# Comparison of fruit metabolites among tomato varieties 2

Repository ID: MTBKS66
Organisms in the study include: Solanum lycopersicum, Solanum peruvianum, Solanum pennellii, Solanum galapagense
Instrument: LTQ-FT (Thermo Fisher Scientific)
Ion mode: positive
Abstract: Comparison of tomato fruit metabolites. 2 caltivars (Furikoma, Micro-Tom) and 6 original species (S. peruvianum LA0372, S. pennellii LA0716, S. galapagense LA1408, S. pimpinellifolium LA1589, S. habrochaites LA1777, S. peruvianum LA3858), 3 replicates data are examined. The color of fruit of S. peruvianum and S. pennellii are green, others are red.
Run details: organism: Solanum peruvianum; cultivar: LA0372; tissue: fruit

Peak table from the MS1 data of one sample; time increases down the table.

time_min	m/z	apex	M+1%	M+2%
0.14	570.828	6.3e4	-	-
0.14	1115.058	4.4e4	-	-
0.14	819.419	4.2e4	-	-
0.14	1103.709	3.9e4	-	-
0.14	834.412	3.6e4	88	-
0.14	534.938	3.2e4	-	-
0.14	415.198	3.0e4	-	-
0.14	235.182	3.0e4	-	-
0.14	267.948	2.2e4	-	-
0.14	313.992	2.2e4	-	-
0.14	1101.661	1.9e4	103	-
0.14	609.308	1.7e4	-	-
0.14	307.991	1.1e4	-	-
0.14	235.170	1.1e4	-	-
0.21	821.410	7.4e3	-	-
0.24	570.316	4.6e3	-	-
0.32	1140.665	1.0e4	-	-
0.32	1119.739	7.4e3	-	-
0.32	812.924	6.9e3	-	-
0.40	811.452	5.5e3	-	-
0.42	641.273	6.1e3	-	-
0.42	1217.507	5.8e3	-	-
0.42	608.880	4.4e3	-	-
0.42	818.895	4.3e3	-	-
0.45	1114.566	1.3e4	-	-
0.45	810.346	4.8e3	-	-
0.50	540.603	7.3e3	-	-
0.50	309.987	4.3e3	-	-
0.58	310.997	5.3e3	-	-
0.64	1115.072	1.3e4	-	-
0.67	308.998	4.4e3	-	-
0.72	309.005	6.9e4	-	-
0.72	553.932	1.4e4	-	-
0.72	266.957	7.4e3	-	-
0.72	377.042	6.8e3	-	-
0.78	811.379	8.9e3	-	-
0.80	548.270	9.5e3	-	-
0.80	553.584	6.3e3	-	-
0.83	1080.894	7.2e3	-	-
0.86	312.999	2.4e4	-	-
0.86	1218.511	5.5e3	-	-
0.89	553.600	4.7e4	-	-
0.89	570.329	3.8e4	82	-
0.89	269.948	2.9e4	-	-
0.89	415.199	2.7e4	-	-
0.89	313.993	2.2e4	-	-
0.89	553.255	1.7e4	-	-
0.89	609.242	1.5e4	-	-
0.89	540.939	1.5e4	-	-
0.89	810.951	1.4e4	-	-
0.89	534.940	1.3e4	-	-
0.89	1361.781	1.2e4	-	-
0.89	378.031	1.1e4	-	-
0.89	311.998	1.1e4	-	-
0.91	810.938	3.0e4	-	-
0.91	610.299	1.7e4	-	-
0.91	818.397	8.1e3	-	-
0.91	376.035	8.0e3	-	-
0.94	1361.764	1.2e4	-	-
0.94	1102.666	6.3e3	-	-
0.97	154.997	6.2e3	-	-
1.02	1140.662	9.5e3	-	-
1.08	821.406	7.1e3	-	-
1.19	829.394	6.3e4	-	-
1.19	236.184	5.3e4	-	-
1.19	570.328	5.2e4	-	-
1.19	1115.066	3.7e4	-	-
1.19	415.198	3.6e4	-	-
1.19	269.949	3.5e4	-	-
1.19	834.415	3.1e4	85	-
1.19	811.903	3.1e4	-	-
1.19	540.604	2.2e4	-	-
1.19	1361.267	2.0e4	-	-
1.19	553.253	1.9e4	-	-
1.19	1101.660	1.9e4	-	-
1.19	579.271	1.7e4	-	-
1.19	609.242	1.6e4	-	-
1.19	1115.570	1.4e4	-	-
1.19	625.279	1.2e4	-	-
1.19	308.978	1.2e4	-	-
1.19	819.920	1.2e4	-	-
1.19	1361.793	6.3e3	-	-
1.22	607.268	2.1e4	-	-
1.22	379.039	1.0e4	-	-
1.24	540.951	5.0e4	81	-
1.24	810.378	4.3e4	-	-
1.24	1495.761	1.5e4	-	-
1.24	810.345	9.0e3	129	-
1.24	236.179	5.0e3	-	-
1.30	553.267	5.1e4	-	-
1.30	609.310	1.5e4	-	-
1.30	379.041	4.4e3	-	-
1.33	154.998	2.4e3	-	-
1.44	1361.261	1.1e4	-	-
1.44	1123.642	8.3e3	-	-
1.46	415.449	2.0e4	-	-
1.46	268.955	9.3e3	-	-
1.49	1114.557	1.6e4	-	-
1.49	1140.662	1.0e4	-	-
1.52	811.385	2.7e4	-	-
1.52	311.992	2.1e4	-	-
1.52	313.993	2.1e4	-	-
1.52	1103.710	1.5e4	-	-
1.52	1360.765	1.0e4	-	-
1.54	415.198	2.3e4	-	-
1.54	821.412	8.0e3	-	-
1.54	553.253	7.9e3	-	-
1.57	547.938	1.4e4	-	-
1.57	810.467	1.0e4	-	-
1.59	553.599	4.3e4	-	-
1.62	570.328	5.5e4	-	-
1.62	810.937	3.3e4	-	-
1.62	269.948	3.2e4	-	-
1.62	380.033	2.5e4	-	-
1.62	553.934	1.7e4	-	-
1.62	1361.282	1.2e4	177	-
1.62	1102.663	1.2e4	-	-
1.62	810.984	8.3e3	-	-
1.62	811.882	5.8e3	-	-
1.65	1139.659	1.7e4	-	-
1.65	379.040	8.5e3	-	-
1.65	312.003	5.5e3	-	-
1.76	612.294	6.5e3	-	-
1.78	265.954	4.4e4	15	-
1.87	236.184	3.8e4	-	-
1.87	378.031	6.6e3	-	-
1.87	829.371	5.9e3	-	-
1.87	307.991	4.5e3	-	-
1.89	610.314	3.8e3	-	-
1.89	810.964	3.6e3	-	-
1.92	612.288	5.9e3	-	-
1.95	641.273	5.9e3	-	-
1.95	553.587	5.7e3	-	-
1.98	553.931	1.2e4	-	-
1.98	571.330	4.7e3	-	-
2.00	1139.647	1.2e4	-	-
2.00	1125.693	1.0e4	-	-
2.00	377.042	7.6e3	-	-
2.03	1114.558	1.1e4	-	-
2.03	1119.735	9.5e3	-	-
2.03	1219.573	6.9e3	-	-
2.06	810.846	6.7e3	-	-
2.06	1103.667	5.3e3	-	-
2.06	570.316	4.8e3	-	-
2.06	380.028	3.8e3	-	-
2.09	265.955	4.9e4	-	-
2.11	1361.772	9.4e3	-	-
2.11	1495.761	8.3e3	-	-
2.11	821.908	6.0e3	-	-
2.11	309.987	5.5e3	-	-
2.11	818.898	4.8e3	-	-
2.14	811.439	8.2e3	-	-
2.17	812.924	7.7e3	-	-
2.17	610.314	4.8e3	-	-
2.17	540.937	4.2e3	-	-
2.25	553.933	1.1e4	-	-
2.28	612.291	6.9e3	-	-
2.33	1360.779	6.6e3	-	-
2.39	811.384	1.3e4	-	-
2.41	810.936	2.9e4	-	-
2.41	818.395	7.5e3	-	-
2.47	379.039	9.9e3	-	-
2.47	553.253	9.6e3	-	-
2.49	570.326	3.3e4	79	-
2.49	819.420	2.9e4	-	-
2.49	415.449	1.6e4	-	-
2.49	1101.662	1.6e4	-	-
2.49	415.195	1.6e4	-	-
2.49	612.293	1.5e4	-	-
2.49	1361.269	1.5e4	-	-
2.49	1114.564	1.3e4	119	-
2.49	579.271	1.0e4	-	-
2.52	376.039	6.8e4	-	-
2.52	553.265	5.8e4	73	-
2.52	570.329	4.6e4	57	-
2.52	810.445	1.8e4	74	-
2.52	1118.735	1.6e4	-	-
2.52	609.242	1.5e4	-	-
2.52	810.466	1.0e4	-	-
2.52	378.032	9.5e3	-	-
2.52	266.958	8.1e3	-	-
2.55	415.199	2.3e4	-	-
2.55	1103.722	1.0e4	-	-
2.55	540.604	7.2e3	-	-
2.68	308.116	2.6e3	-	-
2.71	610.263	1.2e4	-	-
2.73	553.934	2.0e4	-	-
2.73	609.309	1.2e4	-	-
2.76	541.285	9.9e3	-	-
2.76	308.009	3.9e3	-	-
2.79	610.299	1.4e4	-	-
2.82	376.039	5.8e4	-	-
2.82	313.993	2.1e4	-	-
2.82	625.280	1.3e4	-	-
2.82	810.346	1.0e4	-	-
2.82	540.602	6.2e3	103	-
2.82	308.978	6.1e3	-	-
2.82	553.251	5.8e3	-	-
2.84	818.397	6.2e3	-	-
2.96	821.913	6.4e3	-	-
2.98	1361.268	9.4e3	158	-
2.98	1123.641	7.5e3	-	-
2.98	811.887	4.7e3	-	-
3.04	609.291	5.2e4	-	-
3.04	811.438	2.0e4	-	-
3.04	641.273	9.6e3	-	-
3.04	812.917	8.5e3	-	-
3.04	1119.725	6.9e3	-	-
3.07	377.042	7.0e3	-	-
3.12	1219.567	6.2e3	-	-
3.15	1140.672	7.0e3	-	-
3.18	553.601	2.4e4	-	-
3.23	236.181	5.1e3	-	-
3.29	1140.658	8.6e3	-	-
3.29	265.949	5.3e3	-	-
3.32	553.267	3.4e4	-	-
3.32	570.330	2.7e4	-	-
3.40	810.379	4.2e4	-	-
3.40	553.252	7.7e3	90	-
3.46	609.290	6.0e4	-	-
3.46	810.935	2.4e4	-	-
3.46	553.932	1.8e4	-	-
3.46	818.899	7.1e3	-	-
3.49	376.039	6.7e4	14	-
3.49	309.005	6.7e4	-	-
3.49	570.328	4.2e4	-	-
3.49	312.999	1.8e4	-	-
3.49	810.466	5.9e3	-	-
3.51	1115.564	1.5e4	-	-
3.51	811.449	3.5e3	-	-
3.57	313.993	1.1e4	-	-
3.65	553.265	6.1e4	72	-
3.65	819.419	3.9e4	-	-
3.65	570.327	3.8e4	-	-
3.65	269.948	3.6e4	-	-
3.65	415.199	2.6e4	-	-
3.65	811.902	2.1e4	-	-
3.65	811.438	2.0e4	-	-
3.65	380.033	1.9e4	-	-
3.65	611.277	1.4e4	-	-
3.65	818.396	1.2e4	-	-
3.65	376.034	1.2e4	-	-
3.65	1125.692	1.0e4	-	-
3.65	810.966	9.0e3	-	-
3.65	812.923	8.8e3	-	-
3.68	1361.275	1.6e4	125	-
3.68	625.279	1.3e4	-	-
3.68	1140.663	1.2e4	-	-
3.68	1102.665	1.2e4	-	-
3.71	811.383	1.3e4	-	-
3.71	553.252	9.1e3	-	-
3.76	610.300	1.2e4	-	-
3.76	818.895	4.8e3	-	-
3.79	377.042	7.4e3	-	-
3.82	1119.735	8.8e3	-	-
3.82	540.604	7.4e3	-	-
3.90	309.001	6.1e3	-	-
3.96	269.948	1.5e4	-	-
3.96	1495.748	9.9e3	-	-
3.99	236.184	3.8e4	-	-
4.01	1123.636	6.2e3	-	-
4.01	553.588	4.0e3	-	-
4.04	265.954	5.3e4	-	-
4.15	811.384	3.4e4	-	-
4.15	570.828	3.4e4	-	-
4.15	1103.713	2.0e4	-	-
4.15	1361.263	1.2e4	-	-
4.15	818.398	1.0e4	-	-
4.15	310.997	7.5e3	-	-
4.15	641.271	6.8e3	-	-
4.18	540.948	3.5e4	-	-
4.18	540.604	7.0e3	-	-
4.21	309.005	6.7e4	-	-
4.21	415.450	1.6e4	-	-
4.21	307.991	6.4e3	-	-
4.21	309.988	6.2e3	-	-
4.21	810.465	5.8e3	-	-
4.29	376.034	9.2e3	-	-
4.29	312.006	5.9e3	-	-
4.34	1125.689	9.5e3	-	-
4.37	236.184	4.3e4	-	-
4.37	269.949	3.2e4	-	-
4.37	834.917	2.4e4	-	-
4.37	541.284	2.2e4	-	-
4.37	610.302	1.9e4	-	-
4.37	415.451	1.7e4	-	-
4.37	1361.286	1.5e4	-	-
4.37	1495.744	1.3e4	-	-
4.37	379.040	1.3e4	-	-
4.37	821.410	1.3e4	-	-
4.37	810.481	8.8e3	-	-
4.37	553.587	8.6e3	-	-
4.37	810.346	6.6e3	-	-
4.37	610.245	4.9e3	-	-
4.40	553.262	3.0e4	-	-
4.40	235.183	1.1e4	-	-
4.43	810.379	5.7e4	-	-
4.43	376.038	4.8e4	-	-
4.43	810.434	3.1e4	39	-
4.48	810.463	6.8e3	-	-
4.65	1119.738	8.9e3	-	-
4.65	1140.663	8.4e3	-	-
4.82	415.198	1.9e4	-	-
4.82	1114.565	1.3e4	164	-
4.82	625.281	9.5e3	-	-
4.85	810.377	3.5e4	-	-
4.85	1218.553	2.1e4	-	-
4.85	1124.682	2.0e4	-	-
4.85	1361.261	1.3e4	-	-
4.87	829.893	4.9e4	-	-
4.87	811.384	4.8e4	-	-
4.87	1103.714	3.6e4	-	-
4.87	269.948	3.5e4	-	-
4.87	834.415	3.0e4	-	-
4.87	1101.662	2.6e4	-	-
4.87	609.242	2.4e4	-	-
4.87	607.268	2.0e4	-	-
4.87	378.031	1.1e4	-	-
4.87	818.395	1.1e4	-	-
4.93	1123.642	8.2e3	-	-
4.96	376.040	5.2e4	-	-
4.98	267.951	6.5e4	-	-
4.98	553.601	3.4e4	-	-
4.98	312.999	2.3e4	-	-
4.98	830.397	1.4e4	-	-
4.98	610.314	7.3e3	-	-
4.98	810.967	4.6e3	-	-
5.09	553.587	4.3e3	-	-
5.12	269.948	1.7e4	-	-
5.12	1080.898	8.9e3	-	-
5.12	309.000	4.3e3	-	-
5.12	579.272	3.9e3	-	-
5.15	553.265	5.9e4	-	-
5.15	540.614	4.8e4	86	-
5.15	819.420	3.7e4	-	-
5.15	610.263	1.8e4	-	-
5.15	812.925	1.5e4	-	-
5.15	1102.661	7.9e3	-	-
5.15	310.997	5.4e3	-	-
5.20	570.317	4.8e3	-	-
5.23	308.006	9.3e3	-	-
5.26	819.923	8.1e3	-	-
5.26	818.396	4.3e3	-	-
5.26	610.243	4.2e3	-	-
5.40	811.441	1.1e4	-	-
5.40	1119.741	6.5e3	-	-
5.43	267.951	4.8e4	-	-
5.43	579.270	5.8e3	-	-
5.46	313.992	1.5e4	-	-
5.52	1361.286	7.5e3	-	-
5.52	553.252	6.1e3	-	-
5.61	553.600	3.5e4	-	-
5.61	625.281	1.2e4	-	-
5.61	378.031	9.8e3	-	-
5.61	1219.583	9.2e3	-	-
5.61	1360.767	9.2e3	-	-
5.63	812.425	6.1e4	-	-
5.63	570.327	3.9e4	83	-
5.63	540.615	3.6e4	100	-
5.63	269.948	1.9e4	-	-
5.63	235.183	1.6e4	-	-
5.63	1115.070	1.5e4	85	-
5.63	313.993	1.4e4	-	-
5.63	1118.734	1.3e4	-	-
5.63	553.934	1.2e4	-	-
5.63	810.344	8.9e3	69	-
5.63	540.604	5.9e3	-	-
5.66	415.199	2.4e4	25	-
5.66	610.300	1.5e4	-	-
5.66	818.904	5.5e3	-	-
5.69	811.383	1.8e4	-	-
5.69	1217.550	1.7e4	-	-
5.69	1361.761	1.4e4	-	-
5.69	376.034	8.4e3	-	-
5.69	1123.634	7.6e3	-	-
5.81	829.396	2.1e4	-	-
5.81	310.003	1.0e4	-	-
5.84	609.298	2.7e4	-	-
5.84	1139.674	7.7e3	-	-
5.87	1139.663	1.5e4	-	-
5.87	811.887	5.4e3	-	-
5.98	810.940	1.7e4	-	-
5.98	818.406	9.9e3	-	-
6.01	312.998	1.7e4	-	-
6.01	811.903	1.4e4	-	-
6.01	1125.699	1.0e4	-	-
6.04	311.002	6.1e4	-	-
6.04	267.952	6.0e4	-	-
6.04	553.266	4.9e4	64	-
6.04	236.184	4.6e4	-	-
6.04	570.330	2.3e4	-	-
6.04	540.950	1.5e4	-	-
6.04	1103.715	1.4e4	-	-
6.04	415.450	1.3e4	-	-
6.04	553.252	7.8e3	74	-
6.07	313.993	1.4e4	-	-
6.07	415.198	1.3e4	-	-
6.07	821.414	9.5e3	-	-
6.10	415.201	2.4e4	-	-
6.10	313.000	1.8e4	-	-
